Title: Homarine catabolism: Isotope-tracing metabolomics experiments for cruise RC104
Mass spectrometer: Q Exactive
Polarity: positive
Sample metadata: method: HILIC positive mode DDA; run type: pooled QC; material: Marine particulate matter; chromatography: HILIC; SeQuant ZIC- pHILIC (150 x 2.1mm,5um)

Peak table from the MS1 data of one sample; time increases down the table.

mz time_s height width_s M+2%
178.0823 1043 9.6e3 90 -
221.0074 1043 8.1e3 25 -
374.9617 1045 8.9e3 38 -
184.0372 1046 1.1e4 134 -
409.9837 1046 8.2e3 20 -
255.9620 1049 1.1e4 29 -
101.0280 1049 1.1e4 72 -
308.9899 1049 8.3e3 28 -
95.0495 1051 6.8e4 18 -
503.9106 1051 1.0e4 110 -
283.9536 1051 8.4e3 34 -
243.2064 1051 7.8e3 41 -
303.9586 1053 1.2e4 39 -
74.5311 1056 8.5e3 22 -
158.1539 1056 8.0e3 63 -
178.1224 1057 9.3e3 69 -
186.0358 1058 1.1e4 123 -
162.1275 1058 1.1e4 44 -
221.9865 1058 8.1e3 8 -
101.0348 1058 7.8e3 21 -
453.9736 1060 1.3e4 113 -
150.0266 1060 8.5e3 34 -
99.9709 1060 8.3e3 13 -
140.0816 1060 8.1e3 8 -
91.5428 1061 9.3e3 29 -
105.0742 1061 7.7e3 19 -
319.1142 1063 1.2e4 32 -
244.9343 1063 8.4e3 18 -
286.9850 1063 8.1e3 16 -
123.3941 1064 1.2e4 51 -
99.0556 1064 1.1e4 284 -
500.9473 1064 9.0e3 14 -
245.9683 1064 8.1e3 14 -
73.5323 1065 4.2e4 50 -
512.8943 1065 1.0e4 101 -
329.9637 1065 9.2e3 38 -
525.8927 1065 8.8e3 74 -
142.0479 1067 1.5e4 41 -
102.5358 1067 1.4e4 87 -
438.9972 1067 1.3e4 92 -
